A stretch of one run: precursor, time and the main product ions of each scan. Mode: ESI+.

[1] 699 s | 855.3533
226.9494: 0.647 / 280.2362: 0.321 / 294.9362: 0.348 / 301.2149: 1.000 / 362.9258: 0.435 / 373.2166: 0.315 / 429.2409: 0.315 / 442.2955: 0.631 / 791.5899: 0.342 / 853.5839: 0.402

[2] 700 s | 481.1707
149.0236: 0.273 / 279.2040: 0.240 / 348.0129: 0.278 / 401.8166: 0.240 / 413.2563: 0.311 / 441.2990: 1.000 / 442.3015: 0.694 / 451.2782: 0.246 / 465.2276: 0.240 / 479.3483: 0.432

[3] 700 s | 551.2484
130.1544: 0.938 / 150.1333: 0.598 / 209.1306: 0.557 / 282.3165: 0.670 / 287.1440: 0.742 / 298.3510: 0.598 / 481.2622: 1.000 / 482.2690: 0.814 / 483.2721: 0.567 / 520.5668: 0.670

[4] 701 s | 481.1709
148.9311: 0.213 / 158.9656: 0.222 / 177.0806: 0.235 / 256.2589: 0.226 / 344.9937: 0.208 / 379.2747: 0.217 / 441.2943: 0.864 / 442.2917: 1.000 / 478.2407: 0.208 / 479.2564: 0.335

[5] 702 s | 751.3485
158.9642: 0.165 / 226.9499: 0.368 / 327.2238: 0.207 / 359.2097: 0.157 / 362.9297: 0.154 / 447.2451: 0.175 / 449.2617: 1.000 / 683.4413: 0.157 / 749.4736: 0.196 / 749.5463: 0.200

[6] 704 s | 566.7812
158.9623: 0.206 / 226.9501: 1.000 / 227.9567: 0.067 / 294.9345: 0.190 / 362.9254: 0.790 / 364.9362: 0.087 / 430.9125: 0.639 / 498.8986: 0.108 / 522.5530: 0.109 / 564.4153: 0.080

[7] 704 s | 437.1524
121.0005: 0.685 / 186.2170: 0.657 / 217.1889: 0.742 / 243.1179: 0.757 / 301.1471: 0.685 / 320.9047: 0.814 / 329.2094: 0.657 / 371.1635: 0.714 / 371.3002: 0.843 / 434.2755: 1.000

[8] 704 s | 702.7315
158.9642: 0.286 / 226.9498: 1.000 / 362.9251: 0.404 / 363.9386: 0.152 / 430.9092: 0.722 / 566.8864: 0.213 / 634.8590: 0.174 / 698.9827: 0.166 / 699.4759: 0.179 / 700.5067: 0.140

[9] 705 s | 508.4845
286.3181: 0.415 / 437.2395: 0.433 / 438.2450: 0.390 / 439.1471: 0.573 / 441.2935: 1.000 / 469.3184: 0.494 / 470.3285: 0.482 / 489.4809: 0.476 / 505.3315: 0.659 / 506.5565: 0.512

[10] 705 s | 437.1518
184.8840: 0.611 / 186.2229: 0.611 / 301.1928: 0.572 / 368.2707: 0.662 / 368.6870: 0.649 / 371.1603: 0.806 / 395.1725: 0.623 / 434.2900: 0.871 / 435.2324: 0.649 / 435.2871: 1.000

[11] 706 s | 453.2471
187.0355: 1.000 / 188.0412: 0.628 / 249.9291: 0.363 / 252.8916: 0.434 / 329.0876: 0.372 / 369.4057: 0.372 / 382.2933: 0.381 / 413.2661: 0.389 / 450.1769: 0.363 / 451.2194: 0.602

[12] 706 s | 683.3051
150.1237: 0.331 / 202.9931: 0.319 / 226.9531: 1.000 / 297.2837: 0.307 / 421.2237: 0.325 / 445.2761: 0.319 / 457.2762: 0.362 / 465.2718: 0.423 / 613.3338: 0.608 / 663.4828: 0.460

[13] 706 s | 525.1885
129.9891: 0.238 / 304.9686: 0.187 / 395.9006: 0.196 / 452.4765: 0.209 / 455.3134: 0.370 / 469.3711: 0.221 / 522.5580: 0.843 / 522.5963: 1.000 / 523.2795: 0.281 / 523.5647: 0.659

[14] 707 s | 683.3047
155.0622: 0.634 / 223.0944: 0.690 / 251.1296: 0.648 / 295.1567: 0.719 / 329.1714: 0.648 / 461.0549: 0.690 / 524.6086: 0.676 / 613.3311: 0.972 / 680.4996: 1.000 / 681.3313: 0.747

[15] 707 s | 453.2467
144.1007: 0.428 / 187.0348: 1.000 / 253.0663: 0.409 / 317.2135: 0.409 / 413.2636: 1.000 / 413.3151: 0.373 / 415.3077: 0.464 / 450.2646: 0.418 / 451.2218: 0.664 / 453.2409: 0.509

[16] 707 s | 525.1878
150.1267: 0.233 / 226.9520: 0.356 / 270.2711: 0.241 / 315.1649: 0.246 / 388.8369: 0.237 / 455.3103: 0.250 / 481.5333: 0.246 / 522.5668: 0.775 / 522.5815: 1.000 / 523.5668: 0.754

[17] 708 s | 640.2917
122.0979: 0.491 / 129.9894: 0.812 / 199.0861: 0.538 / 226.9469: 1.000 / 257.1501: 0.557 / 283.2562: 0.529 / 311.3046: 0.529 / 368.9554: 0.557 / 372.8795: 0.547 / 498.8884: 0.510

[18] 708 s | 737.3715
226.9507: 0.109 / 327.2283: 0.360 / 328.2326: 0.103 / 342.2158: 0.081 / 362.9231: 0.092 / 430.9127: 0.138 / 433.2711: 1.000 / 434.2740: 0.275 / 435.2750: 0.102 / 735.4924: 0.121

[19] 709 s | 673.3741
158.9665: 0.416 / 163.0338: 0.602 / 226.9538: 0.973 / 227.9595: 0.416 / 331.1125: 0.469 / 445.3113: 1.000 / 470.9360: 0.513 / 612.9147: 0.434 / 671.3953: 0.690 / 671.4683: 0.637

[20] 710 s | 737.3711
226.9493: 0.157 / 327.2298: 0.243 / 328.2293: 0.101 / 342.2137: 0.133 / 418.2823: 0.056 / 430.9148: 0.110 / 433.2711: 1.000 / 434.2733: 0.312 / 435.2819: 0.076 / 735.4883: 0.137

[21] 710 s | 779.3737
295.1306: 0.177 / 299.1624: 0.473 / 353.2452: 1.000 / 354.2481: 0.412 / 431.2502: 0.281 / 432.2656: 0.183 / 449.2650: 0.555 / 450.2697: 0.259 / 777.5052: 0.337 / 777.5738: 0.176

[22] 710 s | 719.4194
137.1289: 0.360 / 158.9674: 0.372 / 163.1508: 0.360 / 226.9478: 1.000 / 242.9206: 0.384 / 396.3173: 0.439 / 446.8783: 0.409 / 447.9009: 0.531 / 681.1443: 0.433 / 717.5649: 0.451

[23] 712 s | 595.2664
226.8945: 0.427 / 253.1230: 0.591 / 268.2217: 0.473 / 282.2313: 0.737 / 469.1013: 0.446 / 509.1477: 0.464 / 525.1282: 1.000 / 562.6861: 0.473 / 593.2706: 0.518 / 593.3395: 0.737

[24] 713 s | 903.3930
226.8852: 0.299 / 503.0940: 0.282 / 537.0964: 0.554 / 538.1015: 0.620 / 539.1035: 0.277 / 565.0804: 0.644 / 581.1051: 0.236 / 607.0779: 0.271 / 625.0868: 1.000 / 626.0868: 0.430

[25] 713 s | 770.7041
158.9160: 0.238 / 226.8851: 1.000 / 227.8841: 0.136 / 430.7871: 0.299 / 470.1878: 0.129 / 498.7541: 0.158 / 566.7168: 0.259 / 634.6893: 0.215 / 767.3179: 0.148 / 768.3290: 0.167

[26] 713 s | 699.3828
158.9167: 0.543 / 226.8842: 0.797 / 294.8628: 0.180 / 413.1065: 0.178 / 417.1379: 0.198 / 430.7909: 1.000 / 445.1572: 0.227 / 696.2929: 0.353 / 697.2349: 0.286 / 697.3097: 0.242

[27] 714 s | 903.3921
503.2425: 0.241 / 521.2492: 0.234 / 537.2472: 0.363 / 538.2529: 0.788 / 539.2571: 0.315 / 565.2402: 0.576 / 566.2502: 0.242 / 607.2521: 0.288 / 625.2636: 1.000 / 626.2652: 0.323

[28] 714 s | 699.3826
158.9643: 0.506 / 226.9496: 1.000 / 430.9096: 0.891 / 445.2890: 0.503 / 446.2979: 0.379 / 447.3025: 0.300 / 498.9016: 0.385 / 695.4805: 0.494 / 697.4493: 0.421 / 697.4973: 0.464

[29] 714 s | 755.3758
226.9477: 0.257 / 275.1613: 0.240 / 295.1280: 0.223 / 319.2202: 0.284 / 329.2411: 0.350 / 431.2566: 0.302 / 432.2589: 0.176 / 449.2647: 1.000 / 450.2722: 0.353 / 753.5064: 0.553

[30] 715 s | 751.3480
226.9524: 0.239 / 275.1596: 0.599 / 295.1273: 0.365 / 329.2431: 0.309 / 431.2542: 0.261 / 449.2641: 1.000 / 480.2478: 0.309 / 683.4276: 0.249 / 749.4781: 0.256 / 749.5469: 0.271

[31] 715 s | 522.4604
165.0082: 0.385 / 176.1265: 0.402 / 184.8882: 0.615 / 222.0901: 0.393 / 270.3200: 0.410 / 315.1494: 0.393 / 388.8418: 1.000 / 437.2460: 0.492 / 455.3195: 0.647 / 520.5850: 0.754

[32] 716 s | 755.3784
226.9494: 0.069 / 275.1601: 0.516 / 295.1293: 0.084 / 329.2425: 0.344 / 330.2435: 0.074 / 431.2542: 0.133 / 449.2638: 1.000 / 450.2674: 0.263 / 751.4830: 0.077 / 753.5037: 0.343

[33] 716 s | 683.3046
158.9637: 0.535 / 297.0807: 0.667 / 339.1980: 0.525 / 371.0946: 1.000 / 373.1891: 0.515 / 451.4940: 0.515 / 573.4583: 0.687 / 614.7168: 0.656 / 681.4016: 0.889 / 681.5671: 0.787

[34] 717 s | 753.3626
273.1426: 0.199 / 275.1614: 1.000 / 276.1644: 0.144 / 329.2433: 0.170 / 370.1740: 0.276 / 431.2545: 0.155 / 449.2650: 0.723 / 450.2689: 0.218 / 480.2412: 0.175 / 751.4852: 0.249

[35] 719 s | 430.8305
158.9613: 0.254 / 226.9501: 1.000 / 228.9504: 0.099 / 294.9298: 0.142 / 295.9283: 0.093 / 362.9205: 0.120 / 415.1840: 0.104 / 428.3632: 0.097 / 429.2585: 0.139 / 429.3123: 0.341

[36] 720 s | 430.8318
158.9631: 0.094 / 226.9503: 1.000 / 228.9524: 0.058 / 294.9412: 0.067 / 362.9240: 0.065 / 429.3157: 0.188

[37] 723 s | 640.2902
243.9478: 0.731 / 255.2229: 0.654 / 283.2609: 1.000 / 302.9880: 0.731 / 310.9257: 0.667 / 320.8773: 0.718 / 358.3459: 0.718 / 553.3190: 0.692 / 569.3079: 0.769 / 616.3676: 0.680

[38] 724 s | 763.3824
187.1140: 0.089 / 226.9473: 0.074 / 285.2171: 0.069 / 353.2429: 0.503 / 354.2478: 0.234 / 355.2510: 0.108 / 433.2681: 1.000 / 434.2724: 0.264 / 454.2983: 0.065 / 761.4884: 0.079

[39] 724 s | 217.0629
93.9393: 0.306 / 120.0611: 0.175 / 128.9924: 0.189 / 151.9330: 0.233 / 159.1012: 0.189 / 215.1259: 1.000 / 215.1759: 0.194

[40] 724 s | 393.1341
90.9756: 0.451 / 149.0200: 0.872 / 150.1283: 0.412 / 226.9461: 1.000 / 271.0782: 0.461 / 279.1041: 0.608 / 284.2838: 0.441 / 303.1010: 0.441 / 350.9103: 0.441 / 391.2142: 0.421

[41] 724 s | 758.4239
226.9493: 0.265 / 276.1667: 0.216 / 353.2441: 1.000 / 433.2674: 0.687 / 453.2932: 0.589 / 454.3010: 0.292 / 723.5540: 0.246 / 754.5050: 0.535 / 755.5069: 0.346 / 756.4491: 0.335

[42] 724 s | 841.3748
158.9620: 0.115 / 226.9498: 0.457 / 362.9212: 0.131 / 430.9110: 0.177 / 449.2689: 0.127 / 498.8985: 0.119 / 566.8806: 0.216 / 701.4904: 0.099 / 702.8599: 0.146 / 839.5215: 1.000

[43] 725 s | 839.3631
158.9630: 0.210 / 226.9490: 1.000 / 362.9249: 0.239 / 430.9099: 0.365 / 509.2983: 0.198 / 511.3026: 0.184 / 566.8855: 0.394 / 579.2806: 0.200 / 811.5244: 0.233 / 812.5288: 0.300

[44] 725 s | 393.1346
129.9843: 0.580 / 150.0358: 0.568 / 158.9646: 0.543 / 209.1479: 0.506 / 226.9525: 1.000 / 256.2530: 0.605 / 256.9574: 0.679 / 349.3394: 0.494 / 391.2495: 0.865 / 391.3322: 0.778

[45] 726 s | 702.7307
158.9632: 0.419 / 226.9489: 0.834 / 362.9219: 0.265 / 430.9106: 1.000 / 431.9221: 0.142 / 498.8967: 0.354 / 499.9063: 0.128 / 566.8876: 0.241 / 699.5162: 0.383 / 700.5107: 0.476

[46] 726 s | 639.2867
130.1613: 0.565 / 207.1670: 0.505 / 255.2307: 0.475 / 272.1015: 0.515 / 283.2621: 0.495 / 372.9853: 0.525 / 401.9363: 0.822 / 516.3940: 0.505 / 539.2682: 0.545 / 569.3170: 1.000

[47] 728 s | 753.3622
226.9489: 0.123 / 228.0732: 0.259 / 273.1418: 0.143 / 275.1611: 1.000 / 276.1669: 0.181 / 343.2235: 0.129 / 368.1629: 0.123 / 370.1759: 0.370 / 371.1764: 0.198 / 751.4870: 0.323

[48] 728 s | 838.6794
158.9610: 0.206 / 173.0848: 0.130 / 226.9500: 1.000 / 362.9225: 0.164 / 430.9143: 0.337 / 494.5622: 0.214 / 566.8933: 0.325 / 634.8791: 0.144 / 702.8589: 0.459 / 771.4857: 0.180

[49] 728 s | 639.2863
158.9634: 1.000 / 226.9500: 0.816 / 283.2609: 0.896 / 430.9142: 0.724 / 437.1887: 0.724 / 437.8879: 0.690 / 553.2990: 0.724 / 569.3036: 0.989 / 570.3211: 0.931 / 637.3516: 0.747

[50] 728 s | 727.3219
214.0457: 0.675 / 270.0286: 0.727 / 270.9776: 0.663 / 330.1461: 0.792 / 430.2477: 0.610 / 554.3681: 0.636 / 645.3218: 0.663 / 657.3693: 0.740 / 685.4308: 1.000 / 686.4394: 0.870

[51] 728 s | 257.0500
133.0859: 0.645 / 139.1116: 0.631 / 156.0794: 0.566 / 200.1991: 0.460 / 201.1320: 0.500 / 210.9884: 0.579 / 223.2545: 0.500 / 239.1451: 0.474 / 255.1242: 1.000 / 255.1893: 0.802

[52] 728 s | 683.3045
155.9601: 0.505 / 191.0326: 0.515 / 226.9504: 1.000 / 261.1535: 0.554 / 362.9292: 0.821 / 363.1908: 0.525 / 379.9161: 0.525 / 495.2826: 0.515 / 613.3450: 0.713 / 614.3278: 0.782

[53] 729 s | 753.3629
228.0724: 0.218 / 247.1267: 0.142 / 273.1423: 0.318 / 275.1601: 1.000 / 276.1642: 0.223 / 370.1726: 0.501 / 371.1823: 0.155 / 381.2404: 0.163 / 501.3303: 0.261 / 751.4861: 0.526

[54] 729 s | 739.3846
226.9503: 0.336 / 329.2433: 0.252 / 330.2419: 0.152 / 341.2054: 0.103 / 430.9144: 0.115 / 432.2501: 0.125 / 433.2685: 1.000 / 434.2704: 0.743 / 469.9193: 0.132 / 737.5070: 0.127

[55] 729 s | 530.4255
130.1544: 0.172 / 141.0848: 0.168 / 158.9597: 0.328 / 226.9501: 1.000 / 243.9421: 0.191 / 259.0828: 0.183 / 324.9415: 0.199 / 430.9442: 0.168 / 487.3468: 0.195 / 488.4675: 0.309

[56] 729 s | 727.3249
150.0870: 0.505 / 158.9600: 0.667 / 226.9456: 0.734 / 263.1663: 0.486 / 421.4634: 0.533 / 604.4979: 0.581 / 685.4323: 1.000 / 686.4345: 0.524 / 705.4921: 0.505 / 722.5004: 0.562

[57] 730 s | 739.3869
226.9483: 0.066 / 285.2171: 0.044 / 329.2424: 0.260 / 330.2437: 0.057 / 430.9150: 0.054 / 433.2692: 1.000 / 434.2728: 0.448 / 435.2824: 0.050 / 736.5016: 0.056 / 737.5144: 0.043

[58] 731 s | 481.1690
133.0888: 0.270 / 149.0407: 0.319 / 226.9400: 0.232 / 361.1414: 0.313 / 411.2285: 0.216 / 413.2739: 0.254 / 440.9777: 0.232 / 441.2938: 1.000 / 447.2952: 0.265 / 479.4174: 0.243

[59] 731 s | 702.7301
158.9626: 0.195 / 226.9485: 1.000 / 295.1280: 0.127 / 362.9218: 0.342 / 430.9114: 0.700 / 498.9012: 0.257 / 699.4470: 0.480 / 699.5194: 0.140 / 700.4542: 0.143 / 700.5377: 0.130

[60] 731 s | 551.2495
172.0650: 0.149 / 254.2853: 0.142 / 257.0915: 0.132 / 285.2881: 0.135 / 298.3396: 0.135 / 331.1729: 0.132 / 481.2574: 0.411 / 508.5439: 1.000 / 509.5457: 0.369 / 548.8710: 0.142

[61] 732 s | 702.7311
158.9632: 0.538 / 226.9505: 1.000 / 362.9266: 0.322 / 430.9151: 0.725 / 431.9216: 0.153 / 498.9018: 0.283 / 566.8915: 0.191 / 699.5174: 0.328 / 699.6260: 0.145 / 700.4528: 0.175

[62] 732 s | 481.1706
149.0244: 0.201 / 186.1257: 0.237 / 209.0396: 0.210 / 210.1140: 0.290 / 237.0946: 0.205 / 270.3190: 0.201 / 432.2859: 0.219 / 441.2981: 1.000 / 442.2971: 0.299 / 474.2909: 0.210

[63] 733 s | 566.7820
158.9628: 0.566 / 226.9498: 1.000 / 265.9602: 0.224 / 283.2592: 0.212 / 294.9399: 0.297 / 306.9700: 0.135 / 362.9275: 0.699 / 430.9133: 0.675 / 520.5814: 0.175 / 564.2928: 0.128

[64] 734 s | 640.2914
283.2614: 1.000 / 302.1433: 0.555 / 401.9401: 0.575 / 437.0764: 0.596 / 437.2761: 0.525 / 570.3180: 0.798 / 637.5360: 0.656 / 638.4171: 0.707 / 638.6294: 0.667 / 638.6787: 0.909

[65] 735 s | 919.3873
226.9499: 0.863 / 413.2797: 0.553 / 477.2571: 0.609 / 535.2310: 0.533 / 535.2569: 0.447 / 579.2678: 0.792 / 607.2455: 0.508 / 639.2806: 0.553 / 901.5569: 0.457 / 917.5727: 1.000

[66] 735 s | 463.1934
150.1890: 0.297 / 161.0141: 0.361 / 226.9528: 1.000 / 311.1941: 0.304 / 337.1566: 0.336 / 393.2061: 0.792 / 415.2074: 0.310 / 419.3141: 0.317 / 423.3216: 0.563 / 461.1591: 0.678

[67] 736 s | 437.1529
96.0862: 0.613 / 129.9931: 0.489 / 149.0185: 0.511 / 186.2140: 0.534 / 199.1634: 0.489 / 242.2775: 0.523 / 300.9576: 0.909 / 374.2115: 0.489 / 434.2902: 1.000 / 435.1458: 0.511

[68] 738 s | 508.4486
256.1859: 1.000 / 270.2336: 0.481 / 284.2069: 0.978 / 371.0556: 0.508 / 437.0998: 0.630 / 441.1639: 0.740 / 442.1634: 0.464 / 470.9582: 0.376 / 505.3637: 0.359 / 506.4047: 0.757

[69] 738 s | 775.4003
158.9110: 0.397 / 226.8851: 0.495 / 257.0212: 0.346 / 430.7735: 0.271 / 469.1491: 0.332 / 498.7467: 0.383 / 771.2629: 0.607 / 772.2643: 1.000 / 773.2650: 0.411 / 773.4332: 0.327

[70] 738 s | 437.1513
105.0449: 0.407 / 148.9799: 0.415 / 252.7998: 0.398 / 371.0507: 0.675 / 374.1661: 0.528 / 375.1563: 0.439 / 434.1166: 0.512 / 434.1511: 0.764 / 435.0841: 1.000 / 435.1876: 0.390

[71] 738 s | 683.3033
158.9160: 1.000 / 279.1169: 0.684 / 300.0847: 0.723 / 420.1300: 0.829 / 447.7738: 0.934 / 495.1115: 0.711 / 613.1550: 0.658 / 641.2829: 0.671 / 663.2563: 0.711 / 681.2043: 0.723

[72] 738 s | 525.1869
137.0548: 0.377 / 218.0251: 0.353 / 436.3615: 0.347 / 494.3770: 0.407 / 522.1241: 0.413 / 522.4088: 0.509 / 522.4417: 1.000 / 523.1157: 0.419 / 523.2137: 0.437 / 523.4308: 0.743

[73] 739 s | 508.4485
226.8150: 0.351 / 256.1043: 1.000 / 257.1123: 0.271 / 284.1230: 0.378 / 285.1213: 0.344 / 436.9689: 0.372 / 437.9730: 0.281 / 441.0262: 0.844 / 469.0407: 0.372 / 506.2585: 0.285

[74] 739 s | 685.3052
177.0322: 0.105 / 188.9730: 0.088 / 279.0198: 0.115 / 355.8449: 0.151 / 362.7354: 0.088 / 561.0535: 0.097 / 597.2393: 0.101 / 616.9661: 0.095 / 683.0208: 1.000 / 683.2115: 0.118

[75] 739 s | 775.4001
135.0339: 0.316 / 162.9350: 0.418 / 226.8093: 0.633 / 362.7074: 0.413 / 442.9815: 0.345 / 469.0079: 0.955 / 494.2627: 0.701 / 771.0226: 0.904 / 772.0279: 1.000 / 773.3248: 0.322

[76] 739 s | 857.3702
158.8659: 0.541 / 226.8108: 1.000 / 243.7902: 0.338 / 362.7064: 0.424 / 430.6525: 0.649 / 578.9569: 0.707 / 583.5300: 0.329 / 719.4196: 0.315 / 854.9965: 0.324 / 855.2784: 0.351

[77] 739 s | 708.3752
438.9352: 0.288 / 439.9364: 0.247 / 494.9622: 1.000 / 495.9675: 0.392 / 550.9903: 0.508 / 551.9916: 0.213 / 607.0195: 0.196 / 608.0257: 0.186 / 663.0449: 0.646 / 664.0529: 0.470

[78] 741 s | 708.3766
382.9101: 0.123 / 438.9364: 0.259 / 494.9657: 1.000 / 495.9654: 0.444 / 496.9659: 0.134 / 550.9930: 0.669 / 551.9910: 0.277 / 607.0224: 0.179 / 663.0500: 0.731 / 664.0536: 0.467

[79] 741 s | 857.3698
200.9482: 0.226 / 226.8132: 1.000 / 301.0329: 0.366 / 362.7079: 0.229 / 578.9645: 0.310 / 579.9526: 0.304 / 853.0781: 0.208 / 853.2328: 0.208 / 854.0593: 0.223 / 854.9995: 0.390

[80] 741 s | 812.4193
135.0213: 0.086 / 150.0360: 1.000 / 151.0386: 0.114

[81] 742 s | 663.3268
226.8831: 0.191 / 362.8201: 0.309 / 383.0262: 0.384 / 430.8020: 0.187 / 439.0655: 0.801 / 440.0700: 0.262 / 495.1147: 1.000 / 496.1175: 0.453 / 497.1201: 0.266 / 607.2011: 0.285

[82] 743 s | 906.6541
158.9196: 0.162 / 226.8824: 1.000 / 241.0999: 0.224 / 243.8676: 0.160 / 245.0233: 0.347 / 362.8154: 0.202 / 430.7816: 0.158 / 634.6852: 0.313 / 770.6237: 0.280 / 903.2859: 0.313

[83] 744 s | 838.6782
173.0756: 1.000 / 174.0786: 0.119 / 176.1429: 0.126 / 226.9499: 0.565 / 362.9246: 0.138 / 430.9120: 0.201 / 566.8845: 0.177 / 634.8792: 0.121 / 685.4425: 0.106 / 702.8537: 0.149

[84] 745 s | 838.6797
158.9594: 0.242 / 173.0782: 1.000 / 174.0851: 0.276 / 226.9504: 0.803 / 362.9301: 0.194 / 430.9103: 0.192 / 498.9070: 0.171 / 566.8889: 0.343 / 685.4307: 0.171 / 702.8581: 0.293

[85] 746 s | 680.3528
439.2000: 0.373 / 495.2640: 0.920 / 496.2657: 0.399 / 497.2679: 0.120 / 551.3284: 0.355 / 552.3283: 0.118 / 607.3876: 0.180 / 663.4512: 1.000 / 664.4565: 0.517 / 665.4554: 0.127

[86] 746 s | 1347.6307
226.9492: 0.087 / 256.7888: 0.040 / 265.9598: 0.043 / 430.9096: 0.058 / 566.8759: 0.051 / 566.9232: 0.041 / 664.4462: 0.052 / 685.4339: 1.000 / 686.4355: 0.426 / 687.4387: 0.141

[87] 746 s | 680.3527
226.9519: 0.096 / 439.2018: 0.101 / 440.2083: 0.123 / 495.2636: 0.668 / 496.2674: 0.177 / 551.3251: 0.184 / 607.3871: 0.113 / 663.4528: 1.000 / 664.4550: 0.582 / 665.4567: 0.128

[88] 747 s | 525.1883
203.9040: 0.268 / 241.2728: 0.351 / 320.8607: 0.506 / 320.9303: 0.274 / 343.3412: 0.321 / 449.2230: 0.298 / 455.3115: 0.691 / 456.3190: 0.274 / 522.5964: 1.000 / 523.5895: 0.548

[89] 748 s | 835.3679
173.0780: 1.000 / 175.1220: 0.131 / 226.9506: 0.784 / 294.9331: 0.122 / 362.9235: 0.127 / 430.9118: 0.271 / 566.8857: 0.333 / 634.8715: 0.127 / 702.8625: 0.156 / 833.4684: 0.136

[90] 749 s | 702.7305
158.9614: 0.404 / 226.9493: 0.966 / 362.9262: 0.150 / 430.9111: 1.000 / 431.9193: 0.157 / 495.2615: 0.159 / 498.8982: 0.169 / 551.3248: 0.213 / 566.8842: 0.173 / 663.4545: 0.217

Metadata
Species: Cyanobacteria
Instrument: maXis
Preparation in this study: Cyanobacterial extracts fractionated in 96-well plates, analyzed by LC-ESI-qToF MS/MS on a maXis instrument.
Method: LC-ESI-qToF MS/MS, maXis
Data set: Cyanobacteria
MassIVE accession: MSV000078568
